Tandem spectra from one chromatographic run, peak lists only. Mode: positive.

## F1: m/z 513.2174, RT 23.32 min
Peak m/z intensidade
1 58.998 5
2 76.022 100
3 105.070 56
4 116.066 6
5 156.044 13
6 201.066 6
7 202.058 8
8 215.139 18
9 223.087 30
10 223.228 5
11 224.093 13
12 364.189 15
13 365.206 7
14 391.186 6

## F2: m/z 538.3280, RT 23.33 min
Peak m/z intensidade
1 105.070 100
2 106.073 16
3 122.096 38
4 123.099 5
5 269.165 14
6 270.172 4

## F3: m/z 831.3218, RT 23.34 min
Peak m/z intensidade
1 58.992 12
2 76.019 8
3 88.040 10
4 105.069 26
5 122.027 100
6 122.090 7
7 148.076 4
8 252.065 4
9 269.096 21

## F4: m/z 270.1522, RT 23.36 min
Peak m/z intensidade
1 105.070 100
2 106.073 47
3 122.095 16
4 123.100 5

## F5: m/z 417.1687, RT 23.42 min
Peak m/z intensidade
1 76.019 6
2 86.989 16
3 103.000 10
4 105.000 39
5 105.069 64
6 106.072 48
7 122.025 100
8 148.005 15
9 148.072 19
10 149.004 17
11 345.169 6

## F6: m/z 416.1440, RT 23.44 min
Peak m/z intensidade
1 58.994 5
2 76.022 20
3 86.986 6
4 88.037 8
5 104.996 23
6 105.070 40
7 122.027 100
8 122.082 4
9 148.003 7
10 148.087 4
11 252.063 4

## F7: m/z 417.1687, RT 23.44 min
Peak m/z intensidade
1 76.020 25
2 86.988 23
3 87.993 14
4 88.039 28
5 101.994 12
6 105.070 37
7 122.025 100
8 122.094 15
9 123.027 18
10 131.069 5
11 148.004 5
12 148.079 7
13 149.069 5
14 190.103 8
15 216.123 6
16 224.089 10

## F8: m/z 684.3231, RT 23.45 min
Peak m/z intensidade
1 58.991 18
2 76.022 10
3 105.068 30
4 122.026 100
5 122.096 15
6 148.071 5
7 269.095 6
8 269.165 4
9 352.144 5

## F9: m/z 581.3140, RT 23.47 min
Peak m/z intensidade
1 103.055 11
2 105.068 89
3 122.097 28
4 130.065 100
5 130.948 7
6 148.073 51
7 160.063 25
8 252.139 43

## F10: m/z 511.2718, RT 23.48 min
Peak m/z intensidade
1 70.064 10
2 86.058 14
3 105.076 39
4 143.081 8
5 186.114 8
6 290.177 15
7 303.185 10
8 305.130 6
9 318.194 40
10 319.169 6
11 319.218 7
12 346.181 22
13 364.210 64
14 364.430 6
15 365.190 5
16 390.188 100
17 418.908 7
18 467.281 8

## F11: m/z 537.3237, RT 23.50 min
Peak m/z intensidade
1 77.038 4
2 105.070 100
3 122.096 74
4 269.166 56

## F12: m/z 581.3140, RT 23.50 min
Peak m/z intensidade
1 105.069 100
2 106.070 10
3 122.096 62
4 130.066 68
5 148.075 66
6 174.054 19
7 252.139 35
8 269.168 7

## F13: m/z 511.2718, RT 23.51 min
Peak m/z intensidade
1 86.097 25
2 105.065 23
3 122.095 7
4 186.114 15
5 198.100 8
6 215.122 22
7 245.030 16
8 290.175 11
9 301.159 5
10 320.197 21
11 345.892 9
12 346.191 14
13 346.225 7
14 350.670 5
15 364.199 100
16 364.958 5
17 390.190 40
18 511.278 20

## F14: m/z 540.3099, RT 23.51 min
Peak m/z intensidade
1 95.048 18
2 104.052 12
3 105.070 59
4 106.071 17
5 109.049 12
6 113.098 14
7 124.074 100
8 191.049 7
9 195.084 8
10 355.042 11
11 355.088 6

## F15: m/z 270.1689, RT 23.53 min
Peak m/z intensidade
1 105.070 100
2 106.073 38
3 122.096 26
4 123.104 8

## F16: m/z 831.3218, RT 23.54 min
Peak m/z intensidade
1 51.022 6
2 76.022 33
3 105.073 15
4 122.025 100
5 130.067 6
6 148.002 4
7 223.086 6
8 269.097 18
9 744.873 37

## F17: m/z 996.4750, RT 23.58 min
Peak m/z intensidade
1 105.071 66
2 119.048 37
3 122.094 7
4 148.075 100
5 221.785 4
6 269.167 56
7 324.098 8

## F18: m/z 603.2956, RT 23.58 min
Peak m/z intensidade
1 108.047 5
2 162.020 37
3 291.142 23
4 335.149 8
5 438.224 100
6 456.213 10
7 482.197 25
8 585.291 31

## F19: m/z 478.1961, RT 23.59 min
Peak m/z intensidade
1 81.068 14
2 97.101 23
3 138.048 7
4 139.065 6
5 140.069 4
6 167.035 100
7 184.059 16
8 247.052 6
9 270.113 17
10 280.076 31
11 341.089 6
12 372.194 24

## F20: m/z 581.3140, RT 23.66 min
Peak m/z intensidade
1 103.055 8
2 105.069 100
3 122.094 9
4 130.063 14
5 148.075 65
6 252.136 12
7 269.164 9

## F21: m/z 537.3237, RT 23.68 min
Peak m/z intensidade
1 59.051 15
2 79.055 12
3 105.071 100
4 122.022 8
5 122.094 70
6 124.073 4
7 170.062 8
8 269.160 29
9 271.139 5

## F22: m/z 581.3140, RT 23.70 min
Peak m/z intensidade
1 79.056 10
2 105.069 100
3 106.069 6
4 109.054 5
5 122.095 28
6 130.064 18
7 148.077 54
8 252.134 5
9 269.169 14

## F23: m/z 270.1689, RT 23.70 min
Peak m/z intensidade
1 104.057 5
2 105.069 100
3 106.074 17
4 122.097 28
5 123.100 6
6 149.084 4

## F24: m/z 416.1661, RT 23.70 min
Peak m/z intensidade
1 58.990 25
2 76.025 20
3 86.988 10
4 104.998 17
5 105.079 67
6 122.027 100
7 148.000 6
8 148.080 23

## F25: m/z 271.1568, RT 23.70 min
Peak m/z intensidade
1 92.049 9
2 105.069 76
3 106.073 28
4 109.049 15
5 124.075 100

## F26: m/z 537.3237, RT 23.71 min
Peak m/z intensidade
1 105.068 100
2 122.096 55
3 269.160 37

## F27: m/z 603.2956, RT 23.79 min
Peak m/z intensidade
1 113.070 14
2 122.045 7
3 131.097 6
4 153.045 14
5 163.068 5
6 215.118 19
7 291.146 8
8 335.120 9
9 362.190 7
10 438.219 100
11 456.227 50
12 459.556 4
13 532.980 4
14 598.147 12
15 600.456 5
16 603.303 73

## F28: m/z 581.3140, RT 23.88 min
Peak m/z intensidade
1 91.056 4
2 105.069 100
3 119.049 7
4 122.097 33
5 130.065 18
6 146.095 4
7 148.075 62
8 252.137 4
9 269.158 12

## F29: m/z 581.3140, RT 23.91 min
Peak m/z intensidade
1 79.054 5
2 105.070 65
3 122.095 22
4 130.063 11
5 146.087 7
6 148.075 100
7 269.166 28
8 485.268 5

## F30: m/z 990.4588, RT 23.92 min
Peak m/z intensidade
1 68.047 16
2 86.059 100
3 114.054 22
4 124.039 11
5 126.088 29
6 131.074 6
7 158.090 21
8 169.099 13
9 197.089 10
10 209.088 14
11 214.121 17
12 226.088 36
13 233.120 8
14 254.105 12
15 271.135 32
16 305.163 14
17 521.218 6
18 772.070 8

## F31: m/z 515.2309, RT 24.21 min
Peak m/z intensidade
1 87.044 13
2 105.070 23
3 134.053 15
4 155.083 10
5 158.063 17
6 159.089 14
7 173.067 9
8 175.086 100
9 197.019 16
10 221.089 18
11 497.040 10

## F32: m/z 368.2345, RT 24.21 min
Peak m/z intensidade
1 72.081 100
2 105.068 14
3 122.095 51
4 154.128 5
5 316.221 7

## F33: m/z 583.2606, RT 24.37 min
Peak m/z intensidade
1 105.069 29
2 105.900 6
3 106.071 14
4 122.092 19
5 123.092 16
6 130.066 7
7 148.072 9
8 154.060 19
9 182.097 12
10 252.142 6
11 253.137 19
12 271.146 7
13 297.127 100
14 345.148 9
15 450.210 9
16 451.195 22
17 451.479 6
18 495.194 6

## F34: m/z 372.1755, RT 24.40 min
Peak m/z intensidade
1 61.009 31
2 78.047 30
3 104.015 68
4 105.068 100
5 122.098 42
6 191.124 10
7 210.207 4
8 210.855 7

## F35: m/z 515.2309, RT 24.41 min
Peak m/z intensidade
1 72.079 37
2 105.066 5
3 130.060 36
4 148.071 21
5 157.072 25
6 158.057 29
7 159.087 7
8 169.088 23
9 175.090 100
10 187.107 17
11 203.081 36
12 208.117 10
13 222.255 8
14 226.122 9
15 229.069 7
16 248.064 25
17 280.954 7

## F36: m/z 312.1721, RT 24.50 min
Peak m/z intensidade
1 81.068 20
2 91.051 28
3 105.075 100
4 107.079 5
5 122.093 28
6 130.064 54
7 148.072 46
8 250.095 9

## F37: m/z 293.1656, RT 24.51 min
Peak m/z intensidade
1 105.075 100
2 105.185 7
3 105.442 10
4 189.098 21
5 293.161 20

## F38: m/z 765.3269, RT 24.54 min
Peak m/z intensidade
1 105.074 14
2 247.082 38
3 371.180 17
4 394.157 100
5 394.733 10
6 396.170 7
7 410.200 7

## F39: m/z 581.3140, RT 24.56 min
Peak m/z intensidade
1 105.075 100
2 122.093 22
3 122.122 7
4 130.061 22
5 216.131 12
6 225.105 42
7 259.883 6
8 269.160 10
9 270.158 25
10 395.069 13

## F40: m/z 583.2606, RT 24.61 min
Peak m/z intensidade
1 68.048 43
2 87.042 18
3 100.070 19
4 129.105 15
5 130.060 10
6 155.086 9
7 199.072 32
8 211.076 30
9 236.115 15
10 269.143 10
11 271.099 12
12 297.121 100
13 307.146 38
14 333.230 21
15 457.166 25
16 464.230 28
17 537.245 18
18 566.209 8

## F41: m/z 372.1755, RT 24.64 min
Peak m/z intensidade
1 61.012 95
2 78.039 39
3 104.017 100
4 104.991 20
5 105.066 30
6 122.096 30
7 148.070 17
8 191.104 20
9 208.075 19
10 225.097 8
11 261.218 23

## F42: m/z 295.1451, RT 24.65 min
Peak m/z intensidade
1 105.069 60
2 130.064 100
3 131.052 29
4 134.094 30
5 143.087 51
6 148.072 16
7 202.117 16
8 217.055 40
9 217.096 7
10 252.146 26
11 266.083 36

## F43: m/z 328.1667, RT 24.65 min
Peak m/z intensidade
1 57.066 7
2 105.070 100
3 122.066 11
4 139.037 8
5 181.108 11
6 202.106 5
7 209.118 9

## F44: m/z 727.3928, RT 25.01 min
Peak m/z intensidade
1 105.069 100
2 106.074 11
3 119.086 28
4 122.096 40
5 135.079 8
6 148.074 4
7 165.107 14
8 166.102 12
9 269.171 14

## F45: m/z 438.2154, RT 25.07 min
Peak m/z intensidade
1 137.060 26
2 163.118 18
3 291.144 100
4 438.219 55

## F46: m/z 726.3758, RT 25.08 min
Peak m/z intensidade
1 69.034 11
2 105.068 100
3 119.085 15
4 122.096 32
5 135.074 50
6 135.136 5
7 173.086 5
8 241.127 7
9 312.183 11

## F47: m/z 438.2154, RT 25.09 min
Peak m/z intensidade
1 89.056 3
2 119.050 11
3 199.163 21
4 291.145 41
5 438.219 100

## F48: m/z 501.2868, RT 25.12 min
Peak m/z intensidade
1 56.052 5
2 57.069 7
3 84.044 35
4 105.068 100
5 122.094 80
6 160.107 8
7 187.119 25
8 188.101 20
9 205.135 29
10 231.107 18
11 233.125 36
12 259.105 18
13 316.073 7
14 336.207 49
15 337.196 14

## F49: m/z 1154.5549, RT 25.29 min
Peak m/z intensidade
1 85.081 11
2 86.060 100
3 113.070 34
4 114.053 49
5 131.078 29
6 159.076 14
7 160.103 10
8 165.098 9
9 232.121 5
10 254.107 9
11 286.110 15
12 296.154 5
13 306.135 7
14 307.153 11
15 315.122 5
16 407.196 10
17 454.224 6
18 476.571 8

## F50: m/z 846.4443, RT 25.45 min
Peak m/z intensidade
1 69.033 8
2 107.086 12
3 119.085 100
4 129.053 4
5 135.082 38
6 147.066 5
7 281.149 4

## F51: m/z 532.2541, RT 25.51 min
Peak m/z intensidade
1 83.048 6
2 91.055 6
3 119.085 100
4 120.090 15
5 133.064 10

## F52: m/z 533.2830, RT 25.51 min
Peak m/z intensidade
1 69.033 12
2 105.071 4
3 119.086 100
4 120.089 31
5 121.090 5
6 129.053 5

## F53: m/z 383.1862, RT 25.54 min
Peak m/z intensidade
1 55.051 13
2 178.959 5
3 200.077 46
4 201.084 12
5 215.072 20
6 229.080 11
7 231.949 13
8 241.098 7
9 245.093 5
10 247.106 27
11 257.778 12
12 259.088 8
13 273.108 21
14 275.091 100
15 278.841 4
16 301.106 37
17 302.112 5

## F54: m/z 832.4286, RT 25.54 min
Peak m/z intensidade
1 69.036 7
2 107.083 7
3 119.086 100
4 120.084 5
5 135.079 19
6 275.091 11
7 301.112 22

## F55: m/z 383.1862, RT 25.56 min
Peak m/z intensidade
1 117.034 20
2 161.952 4
3 203.070 44
4 217.036 10
5 230.767 6
6 245.102 13
7 247.097 15
8 258.091 17
9 259.082 8
10 261.086 10
11 273.100 29
12 275.091 100
13 275.267 7
14 286.699 14
15 301.109 62
16 315.109 19
17 341.133 8

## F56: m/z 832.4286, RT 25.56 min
Peak m/z intensidade
1 57.044 5
2 69.034 10
3 81.034 6
4 107.085 26
5 119.086 100
6 135.078 28
7 275.092 12
8 296.123 6
9 301.107 56

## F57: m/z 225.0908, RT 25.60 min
Peak m/z intensidade
1 105.031 39
2 119.051 17
3 165.069 28
4 193.066 23
5 197.098 100

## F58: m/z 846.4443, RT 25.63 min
Peak m/z intensidade
1 69.031 9
2 107.086 16
3 119.086 100
4 122.091 6
5 129.052 7
6 133.101 5
7 135.080 42

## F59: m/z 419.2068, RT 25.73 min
Peak m/z intensidade
1 55.051 15
2 108.083 40
3 188.079 31
4 217.045 100
5 231.067 53
6 243.068 36
7 245.043 51
8 257.070 13
9 259.066 29
10 261.078 13
11 285.098 18
12 299.094 12
13 301.103 23
14 313.186 18
15 327.160 17
16 341.162 56
17 369.161 92
18 405.213 26

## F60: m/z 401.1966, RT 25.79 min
Peak m/z intensidade
1 81.068 80
2 83.015 12
3 115.113 44
4 189.090 7
5 231.070 22
6 232.079 8
7 232.173 20
8 247.098 11
9 257.118 7
10 258.088 14
11 261.074 33
12 271.130 11
13 275.088 100
14 301.105 25
15 302.113 22
16 305.244 6
17 313.107 12
18 329.202 16

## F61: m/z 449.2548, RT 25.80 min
Peak m/z intensidade
1 71.049 100
2 83.086 54
3 153.116 16
4 203.101 13
5 263.091 47
6 275.090 44
7 276.113 77
8 278.117 37
9 279.112 45
10 291.114 20
11 305.132 22
12 315.112 19
13 317.117 14
14 327.125 17
15 331.142 23
16 345.176 24
17 351.167 24
18 400.231 37

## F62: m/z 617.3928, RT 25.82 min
Peak m/z intensidade
1 57.057 19
2 82.068 10
3 124.078 63
4 142.089 33
5 160.096 100
6 184.164 18
7 198.145 19
8 212.166 14
9 267.132 4
10 282.048 4
11 299.091 7
12 353.236 30
13 357.240 15

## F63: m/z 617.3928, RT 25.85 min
Peak m/z intensidade
1 57.065 6
2 72.083 100
3 72.934 7
4 82.059 9
5 96.081 45
6 124.090 56
7 141.060 11
8 142.087 58
9 153.093 13
10 154.109 8
11 160.098 63
12 160.851 5
13 170.073 20
14 353.244 19
15 371.242 45
16 411.224 14
17 415.252 13
18 497.097 13

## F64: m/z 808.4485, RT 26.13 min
Peak m/z intensidade
1 130.047 16
2 148.102 18
3 159.075 11
4 257.111 11
5 326.122 13
6 384.156 11
7 469.300 16
8 487.297 48
9 493.270 18
10 527.345 11
11 563.363 15
12 567.358 19
13 643.379 12
14 661.402 18
15 722.377 9
16 772.425 95
17 790.439 100
18 808.446 70

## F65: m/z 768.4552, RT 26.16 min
Peak m/z intensidade
1 73.063 14
2 84.042 41
3 85.067 15
4 124.076 21
5 125.092 100
6 131.033 30
7 135.076 27
8 139.080 15
9 143.106 19
10 148.059 63
11 203.143 15
12 211.155 24
13 227.115 24
14 236.101 87
15 265.176 53
16 281.138 26
17 313.272 25
18 384.215 14

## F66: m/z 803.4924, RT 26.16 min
Peak m/z intensidade
1 55.052 19
2 97.062 36
3 125.093 100
4 130.052 13
5 149.095 54
6 167.103 38
7 175.109 25
8 185.100 21
9 193.119 15
10 208.098 21
11 236.096 54
12 247.168 24
13 247.266 13
14 254.113 22
15 265.178 72
16 272.111 24
17 429.302 16
18 682.348 16

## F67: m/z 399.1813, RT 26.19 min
Peak m/z intensidade
1 55.051 50
2 217.048 39
3 231.072 67
4 247.089 21
5 258.089 34
6 261.071 81
7 268.116 81
8 269.128 38
9 271.092 28
10 275.092 100
11 287.128 21
12 289.153 26
13 297.290 35
14 300.090 20
15 301.100 53
16 315.122 78
17 316.120 33
18 338.157 40

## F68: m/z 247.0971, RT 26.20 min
Peak m/z intensidade
1 59.015 12
2 121.100 9
3 128.062 6
4 157.063 10
5 158.069 8
6 171.076 5
7 172.084 100
8 173.055 17
9 188.084 25
10 188.222 5
11 215.066 65

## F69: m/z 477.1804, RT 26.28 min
Peak m/z intensidade
1 122.068 7
2 163.012 14
3 239.051 8
4 241.069 8
5 260.985 14
6 281.151 5
7 300.115 24
8 337.022 100
9 393.087 14

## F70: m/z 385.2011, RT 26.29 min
Peak m/z intensidade
1 81.066 27
2 209.107 26
3 219.110 19
4 221.087 34
5 229.081 47
6 249.069 25
7 263.085 24
8 271.097 75
9 277.107 26
10 287.090 43
11 288.089 37
12 297.109 73
13 301.100 21
14 302.109 54
15 303.113 32
16 313.140 20
17 314.119 24
18 329.143 100

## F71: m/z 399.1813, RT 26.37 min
Peak m/z intensidade
1 57.068 22
2 71.045 10
3 105.065 38
4 215.072 9
5 231.065 29
6 233.073 14
7 237.089 23
8 243.071 24
9 247.094 71
10 261.075 14
11 261.110 13
12 275.097 100
13 287.121 20
14 287.945 11
15 297.110 23
16 300.120 12
17 315.111 12
18 339.121 24

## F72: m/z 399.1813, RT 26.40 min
Peak m/z intensidade
1 205.049 18
2 229.898 14
3 231.058 9
4 247.091 27
5 257.090 16
6 261.080 49
7 269.114 12
8 271.090 17
9 273.110 16
10 275.095 100
11 285.066 12
12 289.108 11
13 302.112 31
14 303.113 11
15 315.123 34
16 325.101 16
17 339.122 13
18 353.165 15

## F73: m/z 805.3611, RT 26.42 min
Peak m/z intensidade
1 119.084 8
2 147.108 12
3 171.094 11
4 187.109 4
5 332.161 6
6 386.197 18
7 421.163 100

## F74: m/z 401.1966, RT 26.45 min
Peak m/z intensidade
1 57.068 7
2 161.097 33
3 206.052 7
4 239.060 10
5 239.096 7
6 248.072 12
7 258.082 21
8 259.103 14
9 261.077 27
10 262.080 9
11 273.116 10
12 275.087 100
13 277.069 28
14 280.063 6
15 287.118 6
16 316.117 9

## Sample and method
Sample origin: Streptomyces sp.
MS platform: 6530A Q-TOF LC/MS
Study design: Extracts of environmental Streptomyces and Nocardia actinobacterial isolates from Mexico were profiled by LC-MS/MS for natural products discovery. The design is a survey of isolates without treatment groups.
Sample: strain: KL118A; latitude and longitude as deposited: 18.06 N, 89.48 W
Project: Mexican Actinobacterial Isolates
Keywords: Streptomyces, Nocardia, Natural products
